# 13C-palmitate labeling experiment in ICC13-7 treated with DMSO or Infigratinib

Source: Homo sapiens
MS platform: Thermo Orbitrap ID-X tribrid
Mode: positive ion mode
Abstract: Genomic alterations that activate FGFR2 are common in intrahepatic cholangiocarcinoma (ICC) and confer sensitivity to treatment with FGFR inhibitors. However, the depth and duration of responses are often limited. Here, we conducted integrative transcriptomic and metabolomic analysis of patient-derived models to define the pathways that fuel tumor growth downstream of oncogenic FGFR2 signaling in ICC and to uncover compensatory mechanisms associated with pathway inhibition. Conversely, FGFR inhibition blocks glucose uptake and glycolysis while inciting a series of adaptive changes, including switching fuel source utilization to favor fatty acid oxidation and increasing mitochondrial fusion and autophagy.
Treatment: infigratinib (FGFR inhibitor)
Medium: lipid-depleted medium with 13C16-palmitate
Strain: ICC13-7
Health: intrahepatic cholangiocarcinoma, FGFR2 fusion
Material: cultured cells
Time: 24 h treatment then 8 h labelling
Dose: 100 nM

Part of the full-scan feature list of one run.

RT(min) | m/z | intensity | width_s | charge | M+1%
13.69 | 439.073 | 2.5e4 | 29 | - | -
13.69 | 400.148 | 2.0e4 | 19 | - | -
13.69 | 420.120 | 1.8e4 | 24 | - | -
13.69 | 434.142 | 1.6e4 | 14 | - | -
13.69 | 415.046 | 1.5e4 | 24 | - | -
13.69 | 413.054 | 1.3e4 | 14 | - | -
13.69 | 427.099 | 9.2e3 | 19 | - | -
13.69 | 402.103 | 8.8e3 | 19 | - | -
13.69 | 422.123 | 7.2e3 | 47 | 1 | 29
13.69 | 429.091 | 5.5e3 | 19 | - | -
13.69 | 438.001 | 5.3e3 | 19 | - | -
13.69 | 427.050 | 4.3e3 | 14 | - | -
13.69 | 418.089 | 4.1e3 | 38 | - | -
13.69 | 212.043 | 2.9e3 | 24 | - | -
13.69 | 408.144 | 2.7e3 | 29 | - | -
13.69 | 413.028 | 2.1e3 | 24 | - | -
13.69 | 286.022 | 1.2e3 | 29 | - | -
13.69 | 387.058 | 6.0e2 | 24 | - | -
13.77 | 406.039 | 5.0e4 | 24 | 1 | 8
13.77 | 430.053 | 4.9e4 | 19 | - | -
13.77 | 401.061 | 3.7e4 | 19 | - | -
13.77 | 423.131 | 1.7e4 | 19 | 1 | 15
13.77 | 437.065 | 1.5e4 | 29 | 1 | 19
13.77 | 424.115 | 1.4e4 | 19 | - | -
13.77 | 405.022 | 1.3e4 | 24 | 1 | 15
13.77 | 427.045 | 1.0e4 | 38 | - | -
13.77 | 414.025 | 8.8e3 | 24 | - | -
13.77 | 417.098 | 8.6e3 | 28 | - | -
13.77 | 421.078 | 7.7e3 | 19 | - | -
13.77 | 400.084 | 6.8e3 | 19 | - | -
13.77 | 416.130 | 5.3e3 | 24 | - | -
13.77 | 409.088 | 5.0e3 | 19 | - | -
13.77 | 411.042 | 4.8e3 | 24 | - | -
13.77 | 402.151 | 4.4e3 | 29 | - | -
13.77 | 412.117 | 4.3e3 | 24 | - | -
13.77 | 428.021 | 4.3e3 | 29 | - | -
13.77 | 414.088 | 4.2e3 | 19 | - | -
13.77 | 421.131 | 4.0e3 | 34 | - | -
13.77 | 416.066 | 2.4e3 | 24 | - | -
13.77 | 400.142 | 2.3e3 | 23 | - | -
